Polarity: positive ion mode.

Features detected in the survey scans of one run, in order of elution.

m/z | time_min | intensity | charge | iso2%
143.963 | 13.20 | 4.1e1 | - | -
101.071 | 13.22 | 1.7e1 | - | -
101.009 | 13.23 | 1.2e1 | - | -
100.016 | 13.23 | 1.0e1 | - | -
165.990 | 13.23 | 1.8e1 | - | -
184.994 | 13.24 | 4.9e1 | - | -
256.917 | 13.24 | 9.4e0 | - | -
417.242 | 13.25 | 1.7e1 | - | -
313.914 | 13.25 | 1.1e1 | - | -
340.366 | 13.25 | 8.1e0 | - | -
337.282 | 13.26 | 3.7e1 | 1 | -
528.427 | 13.27 | 8.1e0 | - | -
245.884 | 13.28 | 1.5e1 | - | -
128.955 | 13.28 | 1.4e1 | - | -
141.988 | 13.28 | 3.7e1 | - | -
140.997 | 13.28 | 3.2e1 | - | -
158.007 | 13.28 | 1.2e1 | - | -
385.300 | 13.28 | 8.1e0 | - | -
243.892 | 13.30 | 3.3e1 | - | -
417.252 | 13.30 | 2.3e1 | - | -
154.971 | 13.30 | 1.2e1 | - | -
165.994 | 13.31 | 2.3e1 | - | -
156.992 | 13.31 | 1.3e1 | - | -
155.001 | 13.32 | 1.3e1 | - | -
112.517 | 13.33 | 3.3e1 | - | -
337.282 | 13.34 | 3.3e1 | - | -
137.971 | 13.34 | 1.2e1 | - | -
223.992 | 13.35 | 1.4e1 | - | -
138.979 | 13.35 | 1.1e1 | - | -
743.505 | 13.35 | 8.1e0 | - | -
141.000 | 13.37 | 3.3e1 | - | -
156.997 | 13.37 | 1.5e1 | - | -
313.913 | 13.37 | 1.4e1 | - | -
100.960 | 13.37 | 9.1e0 | - | -
154.970 | 13.39 | 1.8e1 | - | -
261.227 | 13.39 | 9.1e0 | - | -
186.980 | 13.40 | 3.7e1 | - | -
178.995 | 13.40 | 8.1e0 | - | -
115.968 | 13.42 | 3.0e1 | - | -
165.989 | 13.42 | 2.2e1 | - | -
112.972 | 13.42 | 1.1e1 | - | -
417.249 | 13.43 | 1.2e1 | - | -
839.512 | 13.44 | 1.2e1 | - | -
337.278 | 13.45 | 2.8e1 | - | -
114.018 | 13.45 | 1.2e1 | - | -
531.402 | 13.45 | 9.1e0 | - | -
141.962 | 13.46 | 2.3e1 | - | -
572.454 | 13.46 | 1.0e1 | - | -
571.475 | 13.48 | 1.8e1 | - | -
156.990 | 13.49 | 1.1e1 | - | -
137.966 | 13.50 | 1.4e1 | - | -
117.964 | 13.50 | 1.2e1 | - | -
145.954 | 13.51 | 2.0e1 | - | -
531.268 | 13.51 | 9.1e0 | - | -
138.978 | 13.53 | 1.4e1 | - | -
425.229 | 13.53 | 8.0e0 | - | -
290.617 | 13.54 | 1.5e1 | - | -
509.293 | 13.55 | 3.9e1 | - | -
158.968 | 13.55 | 2.6e1 | - | -
473.276 | 13.56 | 4.0e1 | - | -
125.978 | 13.56 | 9.3e0 | - | -
186.984 | 13.56 | 2.8e1 | - | -
313.915 | 13.56 | 1.1e1 | - | -
487.373 | 13.56 | 1.0e1 | - | -
746.578 | 13.56 | 9.1e0 | - | -
140.997 | 13.57 | 4.1e1 | - | -
536.200 | 13.57 | 1.2e1 | - | -
539.199 | 13.58 | 4.6e1 | - | -
302.987 | 13.58 | 2.7e1 | - | -
483.279 | 13.59 | 3.2e1 | 1 | -
505.248 | 13.59 | 2.7e1 | - | -
304.974 | 13.59 | 1.2e1 | - | -
965.554 | 13.59 | 9.1e0 | - | -
117.967 | 13.59 | 8.1e0 | - | -
541.190 | 13.60 | 2.6e1 | 1 | -
243.892 | 13.61 | 2.7e1 | - | -
145.959 | 13.61 | 2.3e1 | - | -
290.612 | 13.61 | 2.2e1 | - | -
639.143 | 13.61 | 1.0e1 | - | -
128.954 | 13.61 | 9.1e0 | - | -
256.923 | 13.61 | 1.2e1 | - | -
291.106 | 13.61 | 1.0e1 | - | -
505.260 | 13.62 | 3.2e1 | - | -
245.891 | 13.62 | 1.6e1 | - | -
401.292 | 13.62 | 9.1e0 | - | -
571.497 | 13.63 | 1.2e1 | - | -
186.985 | 13.64 | 2.5e1 | - | -
466.271 | 13.65 | 1.5e1 | - | -
165.990 | 13.66 | 2.8e1 | - | -
154.971 | 13.66 | 1.6e1 | - | -
443.346 | 13.66 | 1.1e1 | - | -
125.969 | 13.67 | 9.1e0 | - | -
141.985 | 13.70 | 3.8e1 | - | -
158.008 | 13.70 | 1.0e1 | - | -
100.963 | 13.70 | 9.1e0 | - | -
241.890 | 13.71 | 2.6e1 | - | -
142.996 | 13.71 | 1.9e1 | - | -
244.894 | 13.72 | 1.3e1 | - | -
795.560 | 13.72 | 1.1e1 | - | -
117.961 | 13.72 | 1.0e1 | - | -
256.925 | 13.74 | 1.5e1 | - | -
156.992 | 13.74 | 1.1e1 | - | -
101.073 | 13.75 | 2.3e1 | - | -
790.599 | 13.76 | 1.1e1 | - | -
291.891 | 13.77 | 1.0e1 | - | -
114.022 | 13.77 | 8.1e0 | - | -
114.017 | 13.77 | 1.2e1 | - | -
336.332 | 13.77 | 1.2e1 | - | -
138.979 | 13.77 | 1.0e1 | - | -
141.001 | 13.78 | 4.2e1 | - | -
115.968 | 13.78 | 2.8e1 | - | -
241.895 | 13.78 | 1.9e1 | - | -
839.522 | 13.78 | 1.7e1 | - | -
101.507 | 13.78 | 1.2e1 | - | -
223.994 | 13.79 | 2.5e1 | - | -
245.892 | 13.79 | 1.8e1 | - | -
524.372 | 13.80 | 1.9e1 | - | -
156.994 | 13.80 | 1.7e1 | - | -
223.997 | 13.81 | 2.4e1 | - | -
571.488 | 13.82 | 1.7e1 | - | -
313.911 | 13.82 | 1.6e1 | - | -
512.421 | 13.82 | 1.2e1 | - | -
138.984 | 13.83 | 1.2e1 | - | -
417.251 | 13.83 | 1.9e1 | - | -
101.009 | 13.83 | 1.1e1 | - | -
156.996 | 13.84 | 1.4e1 | - | -
140.963 | 13.84 | 7.9e0 | - | -
746.566 | 13.86 | 1.3e1 | - | -
438.390 | 13.86 | 1.1e1 | - | -
158.968 | 13.87 | 1.8e1 | - | -
452.390 | 13.87 | 1.1e1 | - | -
137.970 | 13.87 | 8.6e0 | - | -
113.517 | 13.88 | 9.1e0 | - | -
380.346 | 13.88 | 8.1e0 | - | -
243.893 | 13.88 | 3.5e1 | - | -
606.605 | 13.88 | 8.1e0 | - | -
185.992 | 13.88 | 8.1e0 | - | -
186.984 | 13.89 | 3.6e1 | - | -
113.967 | 13.89 | 2.0e1 | - | -
245.886 | 13.90 | 2.2e1 | - | -
424.373 | 13.91 | 1.0e1 | - | -
715.212 | 13.91 | 8.1e0 | - | -
284.917 | 13.92 | 1.9e1 | - | -
138.980 | 13.92 | 9.9e0 | - | -
101.016 | 13.94 | 9.1e0 | - | -
124.964 | 13.94 | 8.4e0 | - | -
100.011 | 13.94 | 1.5e1 | - | -
241.892 | 13.95 | 1.5e1 | - | -
112.520 | 13.96 | 3.6e1 | - | -
154.977 | 13.96 | 1.7e1 | - | -
873.441 | 13.96 | 1.1e1 | - | -
702.528 | 13.96 | 1.1e1 | - | -
117.967 | 13.97 | 1.6e1 | - | -
399.318 | 13.97 | 1.2e1 | - | -
142.993 | 13.98 | 2.2e1 | - | -
619.427 | 13.98 | 1.0e1 | - | -
566.568 | 13.98 | 8.1e0 | - | -
839.532 | 13.99 | 1.5e1 | - | -
185.993 | 13.99 | 8.1e0 | - | -
243.888 | 14.00 | 4.3e1 | - | -
117.962 | 14.00 | 1.4e1 | - | -
285.919 | 14.01 | 8.1e0 | - | -
571.476 | 14.02 | 1.5e1 | - | -
337.280 | 14.02 | 1.1e1 | - | -
196.001 | 14.02 | 8.1e0 | - | -
141.000 | 14.03 | 4.7e1 | - | -
145.959 | 14.03 | 2.8e1 | - | -
895.425 | 14.03 | 1.0e1 | - | -
223.995 | 14.04 | 3.3e1 | - | -
186.986 | 14.04 | 2.8e1 | - | -
144.988 | 14.04 | 1.7e1 | - | -
101.011 | 14.04 | 1.2e1 | - | -
702.539 | 14.04 | 9.6e0 | - | -
137.970 | 14.05 | 1.2e1 | - | -
114.016 | 14.05 | 8.6e0 | - | -
101.964 | 14.05 | 8.1e0 | - | -
112.521 | 14.05 | 3.0e1 | - | -
751.537 | 14.05 | 1.1e1 | - | -
743.489 | 14.05 | 1.0e1 | - | -
466.444 | 14.05 | 7.5e0 | - | -
256.914 | 14.06 | 1.4e1 | - | -
138.977 | 14.06 | 1.1e1 | - | -
157.000 | 14.07 | 1.3e1 | - | -
130.975 | 14.07 | 8.1e0 | - | -
494.179 | 14.07 | 8.1e0 | - | -
141.987 | 14.08 | 4.4e1 | - | -
247.881 | 14.09 | 7.1e0 | - | -
182.965 | 14.10 | 2.9e1 | - | -
241.892 | 14.10 | 2.0e1 | - | -
165.992 | 14.10 | 2.0e1 | - | -
614.489 | 14.10 | 1.3e1 | - | -
182.192 | 14.10 | 1.0e1 | - | -
422.385 | 14.10 | 9.1e0 | - | -
263.248 | 14.10 | 8.1e0 | - | -
137.967 | 14.11 | 9.1e0 | - | -
594.600 | 14.11 | 8.1e0 | - | -
464.424 | 14.12 | 9.1e0 | - | -
570.473 | 14.13 | 1.2e1 | - | -
313.914 | 14.13 | 1.0e1 | - | -
338.357 | 14.13 | 8.1e0 | - | -
